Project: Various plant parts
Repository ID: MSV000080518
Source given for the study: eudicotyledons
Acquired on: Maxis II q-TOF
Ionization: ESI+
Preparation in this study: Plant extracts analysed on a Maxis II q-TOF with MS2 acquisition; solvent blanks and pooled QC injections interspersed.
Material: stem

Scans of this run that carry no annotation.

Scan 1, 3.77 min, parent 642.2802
124.040	100.00
251.179	30.59
269.189	20.00
279.175	88.18
280.178	21.24
297.185	51.86
298.188	11.01
339.196	20.83
399.217	18.65
402.207	12.10
420.217	15.99
480.238	10.59
522.249	17.70
540.259	12.30

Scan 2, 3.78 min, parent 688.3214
105.034	44.43
124.039	51.17
267.174	24.16
279.174	41.48
295.168	99.22
297.184	43.43
313.178	58.01
369.206	23.22
568.292	22.92
610.301	66.65
611.288	100.00
612.291	38.01
670.324	95.85
671.325	42.11

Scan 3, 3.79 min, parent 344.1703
106.029	43.31
124.038	100.00
145.101	9.19
155.087	9.19
157.100	10.38
163.074	27.47
171.116	13.84
173.097	14.70
209.128	8.93
251.180	10.89
252.074	9.10
252.181	9.38
279.174	29.81
297.184	46.92

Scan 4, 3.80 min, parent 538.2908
189.091	8.12
267.174	9.17
271.167	4.81
285.184	16.26
295.169	22.13
313.179	64.40
314.183	12.87
331.189	5.71
355.190	5.07
373.236	11.52
401.232	100.00
402.235	25.66
419.240	5.04
461.254	8.09

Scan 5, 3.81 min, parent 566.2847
123.081	10.55
171.080	10.18
199.075	8.20
263.127	25.10
267.174	24.57
285.184	12.38
295.169	41.85
296.172	9.00
313.179	30.96
369.206	14.36
429.228	100.00
430.231	27.00
447.237	10.11
489.249	8.61

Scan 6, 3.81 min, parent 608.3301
83.050	20.79
109.101	45.12
161.096	22.99
199.111	21.50
213.126	13.40
269.190	31.30
279.174	31.84
297.185	100.00
298.187	21.68
315.196	26.73
371.220	25.88
397.235	15.33
531.293	35.64
532.297	12.04

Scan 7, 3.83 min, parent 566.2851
123.080	8.45
171.080	8.39
263.128	22.96
267.173	22.50
285.184	11.18
295.168	37.28
296.172	8.07
313.179	30.83
355.189	7.09
369.205	14.82
429.227	100.00
430.231	28.93
447.236	12.15
489.248	8.11

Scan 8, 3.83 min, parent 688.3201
105.033	58.15
124.039	30.20
267.174	30.13
279.173	24.06
295.169	100.00
296.172	22.13
297.183	26.51
313.179	63.57
369.205	24.17
429.226	23.06
610.301	32.40
611.287	84.38
612.292	26.42
670.322	50.59

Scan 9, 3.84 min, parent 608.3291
83.050	20.35
109.101	52.73
161.095	26.15
199.111	22.17
251.179	12.71
269.189	34.62
279.174	27.27
297.184	100.00
298.188	22.22
315.194	27.34
371.220	25.83
397.236	19.26
531.294	40.80
532.301	14.03

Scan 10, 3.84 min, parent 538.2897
189.090	7.73
267.174	12.12
271.171	4.21
285.185	13.95
295.167	34.16
296.173	6.20
313.179	67.97
314.182	12.16
355.192	5.77
373.238	7.92
383.220	6.65
401.231	100.00
402.235	22.94
461.251	7.88

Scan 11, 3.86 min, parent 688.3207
105.034	56.45
124.039	26.05
267.173	26.95
277.158	22.24
279.173	21.07
295.169	100.00
297.184	29.30
313.180	63.04
369.207	25.20
435.217	21.97
610.301	34.25
611.287	82.67
612.287	31.05
670.322	46.51

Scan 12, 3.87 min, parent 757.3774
88.076	7.17
124.038	19.98
279.171	15.55
297.184	10.18
420.218	7.97
438.226	5.83
480.242	5.68
568.291	11.62
569.291	5.45
610.308	23.97
611.299	7.42
670.323	100.00
671.325	40.75
672.323	9.03

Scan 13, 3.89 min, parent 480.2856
123.080	5.30
191.106	9.11
219.101	5.49
259.132	5.39
269.190	16.63
279.166	6.00
287.199	19.98
297.184	26.00
315.195	62.99
316.198	13.17
333.204	4.93
375.253	10.41
403.248	100.00
404.250	31.93

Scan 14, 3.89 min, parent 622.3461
83.050	25.81
173.095	25.73
201.090	18.37
213.127	13.87
269.190	29.86
279.174	37.33
297.184	100.00
298.188	19.56
315.194	34.13
385.236	14.17
397.238	18.84
445.258	42.97
545.311	70.07
546.315	24.10

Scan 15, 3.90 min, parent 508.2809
173.096	7.48
191.106	4.34
201.091	13.29
241.157	4.69
259.133	5.71
265.143	11.49
269.190	12.02
297.185	41.67
298.188	9.95
315.196	36.04
316.199	8.09
371.221	11.13
431.244	100.00
432.246	23.57

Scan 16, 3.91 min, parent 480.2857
123.080	4.99
191.107	9.36
219.101	4.89
259.131	4.89
269.189	14.44
279.167	5.69
287.199	16.99
297.184	21.47
298.187	4.87
315.195	54.00
316.198	11.72
375.252	10.04
403.248	100.00
404.251	26.22

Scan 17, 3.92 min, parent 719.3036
106.029	16.82
124.039	87.26
173.132	9.22
251.178	26.20
269.188	20.01
279.173	100.00
280.176	19.19
297.184	45.14
353.211	9.59
402.204	19.82
413.231	16.50
420.216	25.17
536.264	22.63
659.298	14.78

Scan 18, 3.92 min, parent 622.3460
83.050	32.42
173.095	22.29
201.090	19.87
251.178	15.75
269.189	33.01
279.173	39.38
297.184	100.00
298.186	24.17
315.194	35.60
385.238	13.07
397.237	15.70
445.257	41.28
545.311	62.26
546.315	19.98

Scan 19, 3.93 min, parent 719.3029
106.028	16.52
124.039	89.70
223.148	10.80
251.178	26.90
269.190	15.39
279.173	100.00
280.177	21.09
297.184	53.32
353.211	11.16
402.205	25.76
413.232	21.02
420.217	20.58
536.265	24.95
659.293	13.43

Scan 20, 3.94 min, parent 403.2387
161.098	17.19
173.097	19.52
191.105	32.35
219.101	17.65
269.190	39.16
287.199	29.52
295.169	73.05
296.173	21.26
297.181	35.08
313.178	100.00
314.181	27.59
315.195	68.07
401.233	27.49
403.243	18.84

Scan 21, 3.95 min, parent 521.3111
105.032	9.36
184.071	61.18
267.173	11.07
269.187	9.01
287.200	16.16
295.168	55.03
297.183	20.36
313.180	30.88
315.194	69.29
316.196	8.87
375.248	9.91
401.229	27.61
403.245	100.00
404.249	17.02

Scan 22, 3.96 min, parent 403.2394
191.105	36.30
219.100	19.56
259.131	20.26
269.190	56.25
279.167	22.33
287.200	46.34
295.167	30.22
297.185	58.45
313.178	57.62
314.184	21.53
315.195	100.00
316.198	19.57
401.232	22.34
403.245	23.30

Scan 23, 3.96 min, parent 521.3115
184.074	75.44
191.107	9.94
269.186	13.77
287.197	21.56
295.165	19.36
297.179	31.54
313.178	16.49
315.193	73.05
316.197	10.03
375.252	10.75
401.226	16.88
403.246	100.00
403.292	7.92
404.245	12.27

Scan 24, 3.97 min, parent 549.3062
88.076	100.00
133.097	4.70
201.091	8.80
241.154	4.16
267.171	3.85
269.193	7.34
287.201	4.24
297.180	24.13
298.186	4.61
314.176	5.26
315.198	20.36
316.199	3.29
413.237	3.99
431.245	34.18

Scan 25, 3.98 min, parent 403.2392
173.096	17.76
177.091	22.77
191.106	38.79
201.090	17.32
219.101	15.06
259.131	15.62
269.189	43.29
279.167	19.68
287.200	38.94
297.184	52.15
313.178	24.17
315.195	100.00
316.197	20.65
375.253	12.70

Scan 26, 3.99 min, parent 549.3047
88.077	100.00
123.079	6.71
191.106	7.71
227.141	6.32
265.135	6.15
295.183	9.40
297.182	28.74
313.183	6.37
315.197	37.21
371.220	14.21
429.219	18.24
431.240	62.35
432.249	9.70
487.265	10.40

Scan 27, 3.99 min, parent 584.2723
106.027	15.73
124.040	100.00
125.043	10.46
225.162	11.08
253.195	29.20
271.204	9.76
281.187	70.21
282.193	13.59
299.199	39.62
313.180	12.48
404.221	19.06
405.220	9.88
422.236	23.27
524.272	11.98

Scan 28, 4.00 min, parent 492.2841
83.050	5.91
191.107	3.50
219.101	5.08
259.133	3.51
269.190	8.59
287.199	7.32
297.185	14.01
298.186	3.00
315.195	32.18
316.199	6.05
387.257	4.32
415.248	100.00
416.251	27.03
417.256	4.61

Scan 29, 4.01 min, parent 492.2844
83.050	6.65
191.107	4.46
219.101	7.39
259.130	3.46
269.190	9.51
287.198	9.80
297.185	12.79
298.187	3.78
315.193	35.01
316.197	6.73
387.255	3.69
415.247	100.00
416.251	28.74
417.252	3.83

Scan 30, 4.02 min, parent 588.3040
105.033	37.13
269.186	26.61
279.172	48.14
283.174	47.19
297.183	95.56
301.178	65.53
311.161	31.32
315.194	56.30
329.175	70.95
347.184	41.33
371.221	28.83
389.229	34.69
469.223	100.00
470.227	27.34

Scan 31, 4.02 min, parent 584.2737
106.028	20.53
124.039	100.00
125.043	13.72
145.102	10.15
201.126	10.56
225.162	11.98
253.195	30.76
271.210	12.88
281.189	91.75
282.192	14.17
299.200	54.44
404.216	21.26
422.235	18.01
524.269	10.38

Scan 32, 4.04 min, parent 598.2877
106.029	9.02
124.039	100.00
225.165	5.83
253.193	12.77
271.207	8.69
281.189	27.20
282.194	6.93
299.199	25.02
300.203	5.04
404.220	6.05
422.231	10.43
496.267	11.16
538.275	10.00
556.291	6.88

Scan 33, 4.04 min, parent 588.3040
105.033	33.91
251.178	25.39
255.175	23.78
279.173	48.17
283.167	59.13
297.183	100.00
301.180	69.82
315.194	76.76
329.175	69.48
347.184	54.69
371.219	26.03
389.232	44.12
469.222	99.22
470.219	31.91

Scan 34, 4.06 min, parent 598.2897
106.029	8.09
124.039	100.00
125.043	4.39
253.195	12.94
271.203	5.50
281.190	29.39
282.194	6.57
299.200	24.67
300.204	5.18
422.233	14.61
468.275	6.57
496.269	10.78
538.279	11.38
556.290	6.34

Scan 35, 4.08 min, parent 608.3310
83.050	19.01
109.101	42.68
161.096	21.00
199.111	18.46
251.179	13.54
269.189	33.15
279.173	26.81
297.184	100.00
298.187	22.39
315.194	21.94
371.222	24.17
397.236	17.72
531.296	45.65
532.298	13.67

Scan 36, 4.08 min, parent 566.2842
123.080	10.12
171.081	8.07
199.074	6.60
263.127	23.93
267.175	24.65
285.184	12.34
295.169	38.55
313.179	31.35
355.191	8.26
369.205	13.49
429.227	100.00
430.229	30.76
447.236	13.50
489.250	6.74

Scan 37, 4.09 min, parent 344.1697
105.034	19.59
106.029	39.16
124.039	100.00
161.095	9.01
163.075	81.54
164.077	11.88
173.093	10.21
173.134	8.86
183.085	8.99
213.126	9.69
251.177	11.41
269.191	12.09
279.174	32.08
297.183	22.69

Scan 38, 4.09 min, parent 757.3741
124.039	15.99
251.177	4.71
279.171	10.39
297.185	8.13
420.216	6.09
480.233	7.71
568.288	11.99
569.292	4.87
610.300	22.01
611.303	5.46
628.314	6.16
670.321	100.00
671.324	45.75
672.322	6.53

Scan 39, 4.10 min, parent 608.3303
83.050	18.49
109.101	43.07
161.095	21.79
199.112	21.25
251.180	11.97
269.189	33.62
279.174	30.00
297.184	100.00
298.187	21.04
315.194	22.16
371.221	26.95
397.237	20.04
531.295	47.88
532.298	15.99

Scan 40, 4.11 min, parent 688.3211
105.033	54.39
124.039	39.09
267.172	31.84
279.173	29.74
295.168	100.00
297.183	37.92
313.180	67.58
369.204	25.34
435.217	23.97
610.300	48.49
611.286	97.75
612.292	31.47
670.322	70.26
671.324	28.93

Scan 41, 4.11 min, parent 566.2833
171.081	9.56
189.093	6.80
263.126	26.90
267.173	19.57
268.177	6.66
285.182	17.07
295.167	32.81
296.174	7.52
313.178	42.21
355.191	7.45
369.206	15.66
429.226	100.00
430.230	27.00
447.234	11.86

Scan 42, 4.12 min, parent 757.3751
88.076	6.12
106.028	5.26
124.041	19.60
279.173	16.56
297.182	14.45
420.215	4.82
462.224	3.67
480.239	7.35
568.291	14.31
610.299	19.27
611.305	6.25
670.320	100.00
671.326	43.48
672.324	6.70

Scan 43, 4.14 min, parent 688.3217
105.034	52.78
124.039	43.19
267.173	32.18
279.173	33.23
295.168	100.00
297.183	36.60
313.178	61.62
369.204	24.56
610.302	51.71
611.288	93.41
612.292	28.69
670.322	67.58
671.324	29.44
688.332	35.08

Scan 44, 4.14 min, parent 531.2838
83.050	43.82
109.101	73.93
161.093	70.46
187.151	24.35
199.107	30.44
229.128	22.78
251.177	66.26
269.190	74.95
279.174	57.71
297.184	100.00
298.179	27.29
315.197	48.88
397.244	33.40
531.284	35.30

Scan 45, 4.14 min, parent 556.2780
106.029	12.18
124.039	100.00
125.042	8.52
241.160	8.90
253.193	17.14
271.204	16.58
281.188	33.50
299.197	38.72
300.209	9.69
422.230	29.74
423.242	8.01
496.268	36.21
497.265	10.04
556.285	26.46

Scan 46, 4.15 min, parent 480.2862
123.080	3.97
191.106	6.92
219.100	3.58
259.133	3.70
269.189	10.15
279.167	4.06
287.200	12.66
297.184	15.91
315.196	39.55
316.197	8.75
375.252	7.11
403.249	100.00
404.251	22.55
405.253	3.63

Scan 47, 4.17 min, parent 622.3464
83.050	25.17
173.095	19.71
201.090	17.20
251.178	14.39
269.188	32.20
279.172	42.43
297.184	100.00
298.187	20.52
315.194	37.04
385.237	14.78
397.235	15.01
445.258	41.72
545.312	61.91
546.312	18.52

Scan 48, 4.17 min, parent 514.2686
105.034	18.18
125.059	15.28
151.073	5.90
173.097	5.95
269.187	17.05
279.171	6.21
287.203	8.82
297.183	44.21
298.185	7.96
315.194	100.00
316.201	17.30
437.231	86.62
438.232	27.20
479.240	19.34

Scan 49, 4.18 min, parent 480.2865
191.106	5.90
219.101	3.36
259.132	3.50
269.189	9.77
279.166	4.11
287.200	11.69
297.184	15.36
298.186	3.38
315.195	39.04
316.198	9.61
375.252	7.64
403.249	100.00
404.250	22.99
405.252	3.58

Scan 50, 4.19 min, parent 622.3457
83.050	24.19
173.095	21.22
201.090	19.41
251.179	18.38
269.189	26.86
279.172	43.58
297.184	100.00
298.187	20.87
315.194	34.67
349.163	12.45
397.236	14.44
445.259	40.75
545.311	62.26
546.313	20.00

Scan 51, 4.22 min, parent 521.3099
163.075	21.11
269.191	11.02
277.157	54.59
287.199	10.91
295.169	38.26
297.185	19.71
313.179	33.57
315.194	32.71
375.245	9.74
383.225	18.73
401.225	9.11
403.247	100.00
404.249	12.66
519.229	10.96

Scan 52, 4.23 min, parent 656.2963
124.040	92.68
251.179	29.05
269.189	20.21
279.174	100.00
280.177	20.68
297.185	56.40
298.188	13.35
402.206	17.36
413.231	20.73
420.216	21.46
462.227	13.83
480.237	13.32
536.264	19.58
554.275	13.72

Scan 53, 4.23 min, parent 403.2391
119.085	24.51
163.111	20.34
173.096	35.06
191.104	42.94
269.188	57.96
279.167	25.10
287.198	46.41
295.169	76.03
297.185	56.20
313.177	85.16
315.193	100.00
316.197	25.83
383.220	37.38
401.232	29.30

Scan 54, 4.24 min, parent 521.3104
163.075	23.38
267.170	15.53
269.193	20.50
277.157	59.08
287.196	15.53
295.167	52.00
297.183	22.11
313.181	58.50
315.191	55.62
383.222	34.55
401.228	20.70
403.245	100.00
404.247	21.58
519.232	16.41

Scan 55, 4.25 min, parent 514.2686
105.033	16.61
107.049	7.17
125.059	9.32
201.091	7.12
215.143	9.11
269.188	11.76
297.183	48.66
298.191	10.49
315.194	100.00
316.198	16.64
437.231	83.89
438.233	25.10
479.239	21.74
480.247	7.75

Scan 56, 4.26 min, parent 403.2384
123.080	19.37
173.095	18.27
191.106	37.18
259.133	17.29
269.189	51.51
279.168	22.30
287.199	42.72
295.167	49.61
297.183	60.45
313.179	46.88
315.195	100.00
316.197	17.43
383.220	34.20
401.229	22.33

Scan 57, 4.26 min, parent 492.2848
83.049	6.23
191.107	4.79
219.100	4.57
259.130	3.68
269.187	8.35
287.198	10.69
297.182	11.98
298.189	3.94
315.195	35.62
316.198	6.03
387.251	4.08
415.246	100.00
416.249	27.78
417.257	3.96

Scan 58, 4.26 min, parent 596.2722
106.028	19.57
124.039	100.00
125.041	8.73
251.181	22.38
253.194	11.47
279.173	33.59
280.180	10.60
281.193	16.67
297.183	44.07
298.189	8.07
299.201	20.58
420.215	11.27
480.233	16.99
538.274	7.83

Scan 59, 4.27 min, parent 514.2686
105.032	16.98
107.050	6.09
125.060	11.40
215.141	6.28
269.188	15.41
287.199	6.26
297.184	46.85
298.187	8.54
315.194	100.00
316.199	21.88
437.231	88.77
438.234	23.55
479.242	30.74
480.247	9.49

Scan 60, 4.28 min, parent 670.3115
106.029	31.26
124.039	100.00
251.179	31.41
269.189	30.72
279.173	71.45
297.184	84.09
420.216	68.36
438.228	49.05
480.236	49.91
508.268	24.05
568.291	89.51
569.294	31.86
610.303	91.75
611.305	31.02

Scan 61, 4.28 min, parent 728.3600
88.079	11.59
124.040	42.82
277.160	19.25
279.173	30.00
295.170	28.23
297.184	28.77
298.187	11.89
337.179	11.45
610.303	18.65
611.292	18.99
626.277	12.23
656.303	18.60
670.325	100.00
671.328	30.92

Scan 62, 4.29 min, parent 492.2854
83.050	4.88
191.106	6.81
219.100	6.05
259.131	3.52
269.190	8.31
279.173	2.66
287.199	7.56
297.183	13.61
315.194	37.43
316.200	6.85
387.249	3.20
415.247	100.00
416.249	30.03
417.248	4.53

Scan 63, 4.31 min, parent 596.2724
106.030	30.81
124.039	100.00
157.122	12.60
173.095	15.34
223.144	14.15
251.177	23.50
269.186	22.22
279.172	46.56
280.176	16.10
297.185	57.13
420.215	23.63
438.228	12.73
462.224	15.34
480.241	13.82

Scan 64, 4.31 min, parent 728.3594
102.094	20.48
123.083	19.74
124.039	84.23
249.161	23.37
277.157	45.02
279.170	30.90
295.168	45.02
297.185	24.53
538.228	18.17
656.303	41.71
668.290	23.95
670.318	97.47
671.326	27.74
728.370	100.00

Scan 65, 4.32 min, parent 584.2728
106.028	12.63
124.039	100.00
225.127	9.12
225.162	8.61
253.193	30.44
271.203	13.31
281.188	75.10
282.195	12.93
299.200	43.75
404.224	25.27
405.224	9.03
422.229	22.90
482.245	8.31
524.264	12.34

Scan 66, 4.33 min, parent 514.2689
105.033	11.35
123.080	5.11
191.106	8.68
201.090	4.98
269.189	13.20
287.200	13.48
297.184	31.40
298.187	6.59
315.194	65.19
316.197	14.84
409.235	6.51
437.232	100.00
438.234	36.01
479.240	11.70

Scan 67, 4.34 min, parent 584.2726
106.028	15.97
124.039	100.00
253.195	29.61
271.204	13.32
281.188	76.27
282.194	14.77
285.184	8.07
299.199	32.62
300.203	8.80
404.222	24.95
422.232	18.73
454.256	9.63
482.254	11.33
524.263	8.73

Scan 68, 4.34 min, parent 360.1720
105.033	10.05
124.039	2.62
163.075	100.00
164.079	12.65

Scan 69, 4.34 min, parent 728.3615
102.100	14.89
106.030	20.54
124.039	100.00
249.164	25.00
267.169	21.67
277.158	18.23
295.171	54.79
478.224	22.63
520.244	15.12
656.311	45.31
657.309	16.42
670.326	57.52
671.319	14.78
728.372	62.06

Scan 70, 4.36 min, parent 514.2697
105.034	9.94
123.080	5.10
191.107	6.02
269.189	13.55
287.199	12.62
297.183	24.79
298.186	6.02
315.194	55.81
316.197	12.37
409.235	7.14
437.231	100.00
438.235	32.86
439.237	5.19
479.240	6.86

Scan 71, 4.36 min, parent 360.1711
105.034	13.46
124.040	5.02
163.075	100.00
164.079	11.69

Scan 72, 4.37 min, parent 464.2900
133.100	27.61
141.090	5.11
159.117	9.43
225.126	4.89
271.202	6.81
281.187	14.93
299.199	100.00
300.201	21.25
301.207	4.00
313.180	14.16
317.209	4.00
387.250	73.29
388.256	18.82
447.275	6.71

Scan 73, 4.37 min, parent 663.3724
124.038	100.00
125.042	51.22
145.100	32.52
251.179	37.43
279.172	66.60
281.179	42.46
297.179	55.86
298.192	34.72
357.197	27.73
519.235	34.06
585.273	34.72
661.292	46.19
661.326	27.34
663.378	94.43

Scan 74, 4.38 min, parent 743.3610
124.039	29.08
251.177	7.40
279.173	36.18
297.183	20.31
339.194	5.18
353.210	6.51
402.206	6.32
413.232	11.80
420.211	7.67
536.257	6.43
536.264	7.23
596.280	10.25
656.307	100.00
657.314	42.48

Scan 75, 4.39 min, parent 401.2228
173.094	9.00
227.143	8.60
267.172	17.93
277.158	16.41
285.181	10.84
295.168	93.75
296.173	19.37
297.178	11.49
313.179	100.00
314.182	18.87
315.190	14.22
365.207	12.05
383.221	63.77
384.223	12.78

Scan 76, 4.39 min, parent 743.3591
124.039	40.26
251.177	9.99
269.186	7.97
279.172	48.00
280.177	8.12
297.184	18.71
339.195	8.37
402.204	9.58
413.229	13.93
420.218	7.84
536.264	14.64
596.280	11.81
656.306	100.00
657.306	37.70

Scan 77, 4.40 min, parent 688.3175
105.034	42.14
124.040	72.61
239.144	23.19
277.155	36.89
279.171	70.17
285.188	21.14
295.166	100.00
296.170	22.20
297.185	44.29
313.178	56.69
435.215	24.04
611.288	68.02
612.287	39.99
656.306	56.93

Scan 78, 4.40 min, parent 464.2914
133.101	30.49
139.112	3.39
141.090	3.89
159.116	9.78
225.124	4.33
271.205	4.29
281.185	14.22
299.199	100.00
300.203	14.29
313.178	12.90
314.182	3.78
387.251	53.96
388.255	12.39
447.273	5.70

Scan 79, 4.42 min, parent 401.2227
187.110	8.78
199.113	12.93
225.124	10.69
267.172	25.05
277.159	23.16
285.183	13.07
295.167	99.27
296.173	15.43
313.178	100.00
314.181	19.71
365.207	12.88
383.220	71.92
384.222	15.80
401.228	64.26

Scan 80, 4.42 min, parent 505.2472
163.073	5.15
173.094	5.95
201.127	12.02
225.122	4.88
249.163	4.54
267.173	12.23
277.158	100.00
278.160	19.21
295.167	73.29
296.173	16.46
313.178	51.42
314.185	12.52
383.220	5.70
429.226	10.55

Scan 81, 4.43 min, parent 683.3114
83.050	62.06
106.028	31.30
124.039	100.00
269.189	21.26
279.173	71.68
297.183	68.80
298.186	20.69
420.213	71.19
421.221	18.10
438.224	22.86
480.234	33.28
580.289	58.01
622.299	82.81
623.300	33.54

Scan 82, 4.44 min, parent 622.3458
83.050	21.48
109.101	19.32
173.095	14.25
201.090	16.63
269.189	29.61
279.172	31.91
297.184	100.00
298.185	20.50
315.194	34.77
385.236	17.53
397.235	14.87
445.254	35.67
545.308	53.76
546.309	18.38

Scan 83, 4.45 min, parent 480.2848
123.079	4.98
191.106	8.58
219.101	5.37
259.133	5.25
269.189	15.76
279.166	5.07
287.199	17.74
297.182	21.80
298.186	6.80
315.194	65.72
316.198	12.74
375.250	9.35
403.247	100.00
404.250	26.76

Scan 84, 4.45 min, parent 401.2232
173.096	8.13
187.109	8.01
199.108	8.25
225.128	12.02
253.118	11.83
267.174	18.95
277.156	14.05
295.167	100.00
296.172	20.45
313.177	79.64
314.181	20.41
365.209	13.85
383.221	62.65
384.221	13.07

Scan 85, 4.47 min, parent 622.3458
83.050	22.36
109.101	30.98
161.096	16.46
213.126	11.37
269.189	33.67
279.173	28.88
297.184	100.00
298.187	18.30
315.193	24.04
385.237	17.74
397.233	17.18
445.259	19.17
545.309	48.58
546.312	14.98

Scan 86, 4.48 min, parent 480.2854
123.081	4.99
191.106	10.13
269.188	14.01
279.162	4.82
287.198	17.99
297.185	29.20
298.181	4.25
315.194	60.30
315.235	4.52
316.199	15.04
333.205	5.90
375.248	11.40
403.246	100.00
404.250	27.56

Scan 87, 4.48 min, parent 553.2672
105.034	36.01
161.095	33.86
199.111	70.07
239.140	41.41
255.135	33.52
269.189	55.37
279.175	33.69
297.183	100.00
297.227	33.15
313.178	91.02
314.185	36.01
327.156	35.13
345.167	50.00
415.242	79.59

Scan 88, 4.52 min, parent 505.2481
105.033	6.65
173.094	4.75
201.126	9.59
239.140	4.90
249.163	6.96
267.173	11.77
277.157	100.00
278.161	19.08
295.168	65.67
296.170	14.22
313.178	49.78
314.184	9.78
383.217	4.92
429.224	6.99

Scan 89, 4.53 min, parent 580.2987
171.078	8.60
189.090	8.92
199.074	10.53
267.172	24.60
277.143	30.54
285.183	13.12
295.167	57.08
313.179	38.82
314.180	10.22
383.218	12.49
443.241	100.00
444.244	25.73
461.252	12.30
503.258	8.84

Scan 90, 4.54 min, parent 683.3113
83.050	67.29
106.029	41.33
124.039	100.00
251.178	23.46
269.188	23.63
279.172	63.43
297.183	78.47
420.214	68.60
438.229	26.15
480.236	36.69
580.287	57.18
622.297	75.44
623.303	29.79
683.321	23.93

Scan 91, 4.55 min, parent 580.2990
189.091	9.65
199.076	9.23
267.176	21.39
277.143	36.60
285.182	12.61
295.168	48.61
296.170	8.72
313.178	36.11
355.190	9.84
383.224	12.35
443.242	100.00
444.243	26.88
461.254	12.12
503.261	10.22
